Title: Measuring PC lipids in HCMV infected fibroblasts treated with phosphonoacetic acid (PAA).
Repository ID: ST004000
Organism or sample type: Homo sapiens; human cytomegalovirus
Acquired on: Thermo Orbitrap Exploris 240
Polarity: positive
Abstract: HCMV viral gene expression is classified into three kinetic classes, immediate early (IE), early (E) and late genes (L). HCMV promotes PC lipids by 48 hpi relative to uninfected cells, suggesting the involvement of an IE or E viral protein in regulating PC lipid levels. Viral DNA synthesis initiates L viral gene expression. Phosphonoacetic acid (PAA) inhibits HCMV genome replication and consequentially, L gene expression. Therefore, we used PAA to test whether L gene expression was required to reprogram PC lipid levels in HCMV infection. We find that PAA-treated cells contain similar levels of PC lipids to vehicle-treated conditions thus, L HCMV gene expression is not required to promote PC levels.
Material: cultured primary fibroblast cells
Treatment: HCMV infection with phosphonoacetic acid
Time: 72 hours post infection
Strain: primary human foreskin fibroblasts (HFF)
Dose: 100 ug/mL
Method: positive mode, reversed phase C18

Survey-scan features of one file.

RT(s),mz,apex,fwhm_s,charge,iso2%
498,868.6042,1.7e5,13,-,-
498,863.6344,1.6e5,11,-,-
498,422.3265,1.3e5,22,-,-
498,874.6449,1.0e5,6,-,-
498,425.4461,9.2e4,9,-,-
499,1075.8705,5.4e5,4,1,-
499,796.5836,4.6e5,9,1,-
499,1033.8238,4.0e5,5,1,-
499,1012.7066,3.7e5,5,-,-
499,636.5560,2.8e5,9,1,-
499,895.6249,2.8e5,5,-,-
499,890.6635,2.8e5,15,-,-
499,921.6472,2.4e5,11,-,-
499,678.6034,2.0e5,7,-,-
499,893.6249,2.0e5,11,-,-
499,419.3152,1.2e5,5,-,-
499,205.0860,9.1e4,7,-,-
500,632.5976,2.4e5,6,-,-
500,823.1612,1.6e5,8,-,-
500,756.5593,1.1e5,6,-,-
501,1022.7466,6.0e5,4,1,-
501,1000.7662,5.5e5,6,1,-
501,836.1686,5.4e5,9,-,-
501,1107.6163,5.0e5,12,1,-
501,903.6534,4.9e5,7,-,-
501,656.5826,3.1e5,5,1,-
501,894.6233,2.7e5,17,-,-
501,858.6787,2.3e5,5,-,-
501,918.5419,1.7e5,15,-,-
501,730.5403,1.3e5,11,-,-
501,550.4101,1.3e5,11,-,-
501,1626.3619,9.9e4,5,-,-
502,594.5819,7.1e5,5,1,-
502,576.5714,5.2e5,5,1,-
502,614.5353,4.5e5,6,-,-
502,698.6295,3.5e5,4,-,-
502,891.6673,2.7e5,7,1,-
502,862.6290,2.7e5,14,-,-
502,693.5641,2.5e5,7,-,-
502,828.5856,2.2e5,12,-,-
502,772.7016,2.1e5,5,-,-
502,695.7018,2.1e5,4,-,-
502,987.6146,2.0e5,12,1,-
502,670.5979,1.9e5,7,-,-
502,965.6247,1.8e5,14,1,-
502,904.1563,1.7e5,9,-,-
502,955.6172,1.4e5,12,-,-
502,818.5909,1.1e5,11,-,-
503,873.6411,3.3e5,16,-,-
503,834.6802,2.5e5,4,-,-
503,933.6347,1.9e5,11,-,-
503,578.4412,1.6e5,48,-,-
504,684.6144,2.3e5,7,-,-
504,1029.6003,1.3e5,10,-,-
504,431.2376,1.3e5,27,-,-
504,532.3398,1.2e5,5,-,-
504,546.4517,8.4e4,21,-,-
505,798.6813,7.0e5,5,-,-
505,820.6626,5.4e5,5,1,-
505,707.5424,1.0e5,9,-,-
505,482.4050,9.3e4,15,-,-
506,607.4700,5.4e5,5,-,-
506,313.2737,4.3e5,6,1,-
506,642.5794,3.6e5,6,1,-
506,981.7733,3.5e5,5,-,-
506,693.6860,2.4e5,7,-,-
506,240.2321,6.8e4,9,-,-
506,687.2020,6.4e4,9,-,-
507,642.6029,8.1e5,6,1,-
507,656.6186,6.7e5,7,1,-
507,721.7182,6.4e5,7,1,-
507,822.5986,4.8e5,7,1,-
507,846.6787,3.8e5,5,1,-
507,824.6976,3.4e5,4,1,-
507,707.7025,3.3e5,6,1,-
507,920.6436,3.3e5,14,-,-
507,679.6709,2.3e5,7,-,-
507,888.6466,1.5e5,11,-,-
507,230.2114,1.4e5,37,-,-
507,836.5423,1.3e5,11,-,-
507,658.5539,1.3e5,7,-,-
507,998.6053,1.3e5,12,-,-
507,792.5898,1.0e5,7,-,-
507,681.7063,1.0e5,5,-,-
507,692.5230,7.6e4,8,-,-
507,467.3824,6.9e4,8,-,-
508,861.6814,3.8e5,8,-,-
508,551.5511,3.2e5,4,-,-
508,844.5789,1.3e5,5,-,-
508,763.5305,8.0e4,8,-,-
509,656.5441,8.5e4,5,-,-
509,341.3050,6.8e4,7,-,-
510,430.2434,4.2e5,85,-,-
510,855.6652,1.2e5,37,-,-
510,611.1846,9.7e4,19,-,-
510,640.6625,9.2e4,16,-,-
510,300.0722,8.8e4,24,-,-
510,849.6541,8.7e4,21,-,-
510,720.5545,7.9e4,7,-,-
511,826.5706,3.8e5,7,-,-
